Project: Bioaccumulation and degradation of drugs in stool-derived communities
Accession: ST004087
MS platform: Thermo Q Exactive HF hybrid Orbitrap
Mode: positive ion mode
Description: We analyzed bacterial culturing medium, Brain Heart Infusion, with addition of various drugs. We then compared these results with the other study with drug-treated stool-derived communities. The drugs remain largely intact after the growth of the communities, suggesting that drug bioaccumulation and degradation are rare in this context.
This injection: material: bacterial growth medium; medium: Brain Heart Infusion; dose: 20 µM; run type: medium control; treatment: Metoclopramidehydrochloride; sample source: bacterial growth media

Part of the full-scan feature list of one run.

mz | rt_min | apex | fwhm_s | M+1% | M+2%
191.0485 | 1.57 | 3.1e6 | 5 | 7 | -
89.1158 | 1.57 | 9.5e5 | 7 | - | -
332.2003 | 1.57 | 8.3e5 | 5 | 26 | -
273.1235 | 1.57 | 4.2e5 | 5 | - | -
202.1802 | 1.57 | 4.1e5 | 18 | - | -
174.0762 | 1.57 | 3.3e5 | 10 | - | -
154.0975 | 1.58 | 1.6e6 | 5 | - | -
230.0482 | 1.58 | 1.3e6 | 6 | - | -
366.1848 | 1.58 | 9.0e5 | 3 | 24 | -
130.1228 | 1.58 | 8.6e5 | 7 | - | -
235.1078 | 1.58 | 3.8e5 | 8 | - | -
202.1438 | 1.58 | 3.4e5 | 9 | - | -
94.0655 | 1.58 | 4.1e6 | 4 | 8 | -
118.0653 | 1.58 | 2.2e6 | 10 | - | -
121.0762 | 1.58 | 1.9e6 | 5 | - | -
98.0968 | 1.58 | 1.4e6 | 6 | - | -
319.1185 | 1.59 | 3.7e6 | 3 | 10 | 5
380.1501 | 1.59 | 1.5e6 | 4 | 22 | -
237.1599 | 1.59 | 1.4e6 | 8 | 20 | -
101.1076 | 1.59 | 9.9e5 | 6 | - | -
144.1020 | 1.59 | 9.1e5 | 10 | - | -
138.0915 | 1.59 | 8.4e5 | 8 | - | -
225.1234 | 1.59 | 7.9e5 | 12 | - | -
257.1284 | 1.59 | 7.8e5 | 7 | - | -
224.9958 | 1.59 | 4.3e5 | 10 | - | -
192.1497 | 1.59 | 3.7e5 | 5 | - | -
433.1752 | 1.59 | 3.4e5 | 6 | - | -
148.0969 | 1.60 | 3.2e6 | 10 | 9 | -
88.0761 | 1.60 | 6.4e5 | 20 | - | -
224.0118 | 1.60 | 5.1e5 | 12 | - | -
259.1441 | 1.60 | 7.5e5 | 16 | - | -
361.1734 | 1.60 | 5.1e5 | 3 | - | -
211.1078 | 1.61 | 1.8e6 | 4 | - | -
204.0867 | 1.61 | 5.1e5 | 8 | - | -
215.9955 | 1.61 | 4.7e5 | 5 | - | -
250.1287 | 1.61 | 4.2e5 | 8 | - | -
423.1322 | 1.61 | 3.6e5 | 5 | - | -
60.0450 | 1.62 | 3.3e6 | 5 | - | -
141.1023 | 1.62 | 2.7e6 | 6 | - | -
417.0956 | 1.62 | 7.4e5 | 4 | - | -
228.1344 | 1.62 | 6.3e5 | 7 | - | -
117.0661 | 1.62 | 4.4e5 | 5 | - | -
86.0969 | 1.62 | 3.2e6 | 2 | - | -
463.2415 | 1.62 | 2.2e6 | 4 | 26 | -
140.0819 | 1.62 | 2.2e6 | 5 | 7 | -
195.1493 | 1.62 | 1.7e6 | 7 | 15 | -
338.0799 | 1.62 | 1.3e6 | 7 | 18 | -
315.1453 | 1.62 | 1.2e6 | 6 | - | -
209.1285 | 1.62 | 9.3e5 | 8 | - | -
343.0588 | 1.62 | 9.1e5 | 7 | - | -
373.2449 | 1.62 | 8.2e5 | 5 | - | -
623.3405 | 1.62 | 7.9e5 | 7 | 34 | -
235.9867 | 1.62 | 7.5e5 | 5 | - | -
288.1917 | 1.62 | 6.0e5 | 6 | - | -
383.1677 | 1.62 | 4.5e5 | 5 | - | -
345.2135 | 1.62 | 4.2e5 | 6 | - | -
331.2243 | 1.62 | 3.8e5 | 5 | - | -
310.1762 | 1.62 | 3.7e5 | 8 | - | -
432.1081 | 1.62 | 3.4e5 | 3 | - | -
570.3138 | 1.63 | 1.4e6 | 4 | 31 | -
232.1446 | 1.63 | 1.2e6 | 7 | - | -
155.1179 | 1.63 | 8.5e5 | 7 | - | -
107.0706 | 1.63 | 8.5e5 | 101 | - | -
284.1606 | 1.63 | 8.0e5 | 7 | - | -
374.1746 | 1.63 | 8.0e5 | 4 | - | -
360.2131 | 1.63 | 7.9e5 | 7 | - | -
136.5075 | 1.63 | 7.2e5 | 2 | - | -
539.1803 | 1.63 | 6.9e5 | 4 | - | -
439.2552 | 1.63 | 6.7e5 | 7 | - | -
154.1057 | 1.63 | 6.2e5 | 7 | - | -
185.0922 | 1.63 | 5.7e5 | 8 | - | -
316.1498 | 1.63 | 5.1e5 | 7 | - | -
350.1692 | 1.63 | 4.4e5 | 6 | - | -
236.1646 | 1.63 | 4.4e5 | 5 | - | -
645.3217 | 1.63 | 4.2e5 | 5 | - | -
449.2759 | 1.63 | 3.9e5 | 5 | - | -
592.2957 | 1.63 | 3.8e5 | 4 | - | -
164.1071 | 1.63 | 3.4e5 | 3 | - | -
244.1312 | 1.63 | 3.3e5 | 4 | - | -
119.0354 | 1.64 | 9.8e5 | 7 | - | -
384.0855 | 1.64 | 6.2e5 | 4 | - | -
60.7838 | 1.64 | 4.4e5 | 5 | - | -
379.1065 | 1.64 | 4.3e5 | 4 | - | -
277.0134 | 1.65 | 1.1e6 | 4 | - | -
115.0868 | 1.65 | 6.5e5 | 5 | - | -
265.1172 | 1.65 | 5.7e5 | 7 | - | -
538.3235 | 1.65 | 4.2e5 | 4 | - | -
176.1070 | 1.65 | 3.6e5 | 4 | - | -
222.1126 | 1.65 | 4.5e6 | 5 | - | -
354.1345 | 1.65 | 3.0e6 | 4 | 13 | -
195.1129 | 1.65 | 2.3e6 | 4 | 12 | -
227.1503 | 1.65 | 1.6e6 | 4 | - | -
165.1024 | 1.65 | 1.5e6 | 7 | - | -
428.2145 | 1.65 | 1.3e6 | 3 | 19 | -
212.1282 | 1.65 | 1.3e6 | 9 | - | -
179.1179 | 1.65 | 1.2e6 | 7 | - | -
507.2432 | 1.65 | 1.2e6 | 4 | 34 | -
171.1128 | 1.65 | 1.1e6 | 4 | - | -
271.1660 | 1.65 | 9.0e5 | 11 | - | -
116.1072 | 1.65 | 8.2e5 | 7 | - | -
340.1693 | 1.65 | 8.1e5 | 3 | - | -
364.2231 | 1.65 | 7.5e5 | 3 | - | -
376.1868 | 1.65 | 6.4e5 | 7 | - | -
103.0546 | 1.65 | 6.2e5 | 4 | - | -
60.7829 | 1.65 | 6.1e5 | 5 | - | -
253.1550 | 1.65 | 5.8e5 | 6 | - | -
536.3084 | 1.65 | 5.0e5 | 5 | - | -
188.1646 | 1.65 | 4.5e5 | 9 | - | -
315.1705 | 1.65 | 4.1e5 | 4 | - | -
139.9634 | 1.65 | 3.9e5 | 12 | - | -
146.0966 | 1.65 | 3.3e5 | 4 | - | -
158.0926 | 1.66 | 6.4e5 | 4 | - | -
99.0556 | 1.66 | 5.2e5 | 4 | - | -
287.0697 | 1.66 | 5.1e5 | 4 | - | -
245.1394 | 1.66 | 4.9e5 | 6 | - | -
302.1711 | 1.66 | 4.6e5 | 11 | - | -
352.1731 | 1.66 | 3.8e5 | 4 | - | -
328.9155 | 1.66 | 3.6e5 | 11 | - | -
109.0227 | 1.66 | 3.3e5 | 9 | - | -
84.0812 | 1.67 | 3.2e6 | 13 | - | -
169.0609 | 1.67 | 2.0e6 | 4 | - | -
285.1441 | 1.67 | 7.2e5 | 3 | - | -
541.1232 | 1.67 | 6.8e5 | 3 | - | -
457.2659 | 1.67 | 5.4e5 | 7 | - | -
166.0725 | 1.67 | 3.4e5 | 4 | - | -
60.0450 | 1.67 | 4.0e6 | 4 | - | -
111.0556 | 1.67 | 3.8e6 | 12 | - | -
97.0764 | 1.67 | 3.3e6 | 5 | 6 | -
379.1726 | 1.67 | 3.0e6 | 2 | 18 | -
155.0816 | 1.67 | 2.6e6 | 5 | - | -
229.1183 | 1.67 | 2.3e6 | 6 | - | -
258.1350 | 1.67 | 1.5e6 | 2 | - | -
217.1184 | 1.67 | 1.1e6 | 10 | - | -
113.1076 | 1.67 | 9.5e5 | 7 | - | -
241.0619 | 1.67 | 9.2e5 | 3 | - | -
216.1019 | 1.67 | 8.1e5 | 3 | - | -
223.1159 | 1.67 | 6.7e5 | 5 | - | -
281.0333 | 1.67 | 6.6e5 | 3 | - | -
230.1401 | 1.67 | 5.4e5 | 31 | - | -
275.1603 | 1.67 | 5.2e5 | 6 | - | -
244.1183 | 1.67 | 5.1e5 | 3 | - | -
211.0901 | 1.67 | 3.8e5 | 5 | - | -
159.0278 | 1.68 | 4.2e6 | 3 | 8 | -
345.0018 | 1.68 | 1.3e6 | 4 | - | -
245.0770 | 1.68 | 7.6e5 | 4 | - | -
189.1135 | 1.68 | 6.5e5 | 5 | - | -
340.0229 | 1.68 | 5.6e5 | 3 | - | -
377.1006 | 1.68 | 4.2e5 | 2 | - | -
195.1229 | 1.68 | 4.1e5 | 40 | - | -
110.5220 | 1.68 | 3.6e5 | 8 | - | -
96.0447 | 1.68 | 3.6e5 | 32 | - | -
484.0766 | 1.68 | 3.4e5 | 2 | - | -
273.0845 | 1.69 | 3.8e6 | 3 | 12 | -
113.0348 | 1.69 | 1.7e6 | 4 | - | -
170.0812 | 1.69 | 1.7e6 | 5 | - | -
213.1234 | 1.69 | 1.5e6 | 9 | - | -
192.1595 | 1.69 | 1.3e6 | 5 | - | -
128.0820 | 1.69 | 1.1e6 | 4 | - | -
264.1377 | 1.69 | 9.9e5 | 4 | - | -
215.1023 | 1.69 | 7.1e5 | 8 | - | -
119.0687 | 1.69 | 4.1e5 | 6 | - | -
194.0813 | 1.69 | 3.9e5 | 6 | - | -
355.1184 | 1.69 | 3.8e5 | 3 | - | -
147.1130 | 1.69 | 3.6e5 | 6 | - | -
278.1136 | 1.69 | 2.3e6 | 5 | 17 | -
118.1229 | 1.69 | 1.6e6 | 5 | - | -
175.0018 | 1.69 | 1.1e6 | 3 | - | -
295.0665 | 1.69 | 1.0e6 | 3 | - | -
225.1598 | 1.69 | 9.4e5 | 6 | - | -
267.1703 | 1.69 | 7.4e5 | 6 | - | -
202.1227 | 1.69 | 6.4e5 | 66 | - | -
185.1285 | 1.69 | 4.8e5 | 5 | - | -
415.1978 | 1.69 | 4.7e5 | 6 | - | -
381.0494 | 1.69 | 3.6e5 | 2 | - | -
192.1020 | 1.69 | 3.2e5 | 6 | - | -
102.1029 | 1.70 | 2.9e6 | 4 | - | -
138.0430 | 1.70 | 2.5e6 | 4 | - | -
182.1037 | 1.70 | 1.7e6 | 3 | - | -
236.9706 | 1.70 | 1.2e6 | 4 | - | -
170.0925 | 1.70 | 9.2e5 | 4 | - | -
486.1769 | 1.70 | 9.1e5 | 2 | - | -
277.9971 | 1.70 | 8.5e5 | 3 | - | -
195.0990 | 1.70 | 5.7e5 | 3 | - | -
213.1346 | 1.70 | 5.2e5 | 6 | - | -
222.0849 | 1.70 | 4.9e5 | 3 | - | -
221.1285 | 1.70 | 4.2e5 | 3 | - | -
137.4964 | 1.70 | 3.5e5 | 3 | - | -
136.5975 | 1.70 | 3.2e5 | 2 | - | -
146.0713 | 1.71 | 3.0e6 | 4 | - | -
120.0558 | 1.71 | 2.9e6 | 4 | - | -
144.0808 | 1.71 | 2.0e6 | 3 | - | -
254.1234 | 1.71 | 2.0e6 | 3 | - | -
100.1124 | 1.71 | 1.7e6 | 6 | - | -
211.1442 | 1.71 | 1.1e6 | 12 | - | -
161.1074 | 1.71 | 9.0e5 | 2 | - | -
282.1546 | 1.71 | 8.2e5 | 3 | - | -
259.0792 | 1.71 | 7.6e5 | 3 | - | -
163.0603 | 1.71 | 7.2e5 | 4 | - | -
274.2741 | 1.71 | 6.7e5 | 9 | - | -
266.8785 | 1.71 | 5.9e5 | 5 | - | -
